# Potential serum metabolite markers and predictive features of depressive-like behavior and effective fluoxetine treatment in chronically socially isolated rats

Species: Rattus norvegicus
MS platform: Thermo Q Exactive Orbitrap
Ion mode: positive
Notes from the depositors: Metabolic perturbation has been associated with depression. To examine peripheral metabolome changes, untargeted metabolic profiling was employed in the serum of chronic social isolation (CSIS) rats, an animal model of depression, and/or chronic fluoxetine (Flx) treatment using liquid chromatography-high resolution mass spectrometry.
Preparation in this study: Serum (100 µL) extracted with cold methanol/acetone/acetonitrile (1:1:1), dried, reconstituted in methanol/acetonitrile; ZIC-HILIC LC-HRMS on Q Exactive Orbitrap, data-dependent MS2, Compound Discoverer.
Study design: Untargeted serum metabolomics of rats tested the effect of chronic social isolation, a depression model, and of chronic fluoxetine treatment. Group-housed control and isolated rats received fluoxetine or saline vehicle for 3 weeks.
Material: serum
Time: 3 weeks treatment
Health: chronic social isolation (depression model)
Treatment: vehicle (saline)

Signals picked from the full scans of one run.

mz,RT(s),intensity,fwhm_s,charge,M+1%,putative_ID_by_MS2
84.0636,174,4.5e6,39,-,-,
162.0541,174,2.3e6,19,-,-,
162.0580,180,1.6e8,13,1,7,
166.0650,180,2.1e7,16,1,4,
238.1187,184,2.1e6,26,-,-,
317.0612,184,2.1e6,16,-,-,
238.0890,187,9.9e6,22,1,18,
238.0827,187,4.8e6,22,-,-,
238.0989,190,2.1e9,19,1,14,Ketamine; C13H16ClNO [M+H]+
125.0150,190,8.7e7,19,1,8,C7H6Cl+
207.0567,190,8.5e7,19,1,12,C12H12ClO+
166.0415,190,7.1e7,19,1,9,C9H9ClN+
179.0618,190,3.4e7,19,1,12,C11H12Cl+
220.0884,190,3.2e7,19,1,13,C13H15ClN+
332.3300,190,6.8e6,13,-,-,C23H42N [M]+
163.0305,190,6.1e6,19,1,9,C10H8Cl+
152.0258,190,5.8e6,19,1,4,
189.0462,190,5.6e6,19,1,11,C12H10Cl+
165.0099,190,4.9e6,19,1,8,
721.2104,190,4.4e6,16,1,36,
165.0462,190,4.2e6,19,-,-,
241.0934,190,3.4e6,19,-,-,
128.0618,190,3.3e6,19,1,9,
151.0305,190,2.9e6,19,1,8,C9H8Cl+
239.0894,190,2.1e6,19,-,-,
129.0696,190,2.0e6,19,-,-,
60.0230,190,2.0e6,19,-,-,
115.0540,190,1.9e6,26,1,13,
304.2989,193,1.2e7,13,1,22,C21H38N [M]+
84.0636,196,3.7e6,26,-,-,
240.0786,203,1.5e7,13,1,12,
102.0657,203,5.2e6,13,-,-,
298.3461,206,7.4e6,13,1,20,C20H44N+
62.0368,209,5.4e6,13,-,-,
61.0383,209,3.8e6,13,1,7,
61.0380,209,3.0e6,13,1,9,
61.0398,212,5.6e8,16,1,0,
102.0661,212,8.6e7,19,1,3,
121.0718,212,1.6e7,13,-,-,
62.0431,212,8.2e6,16,-,-,
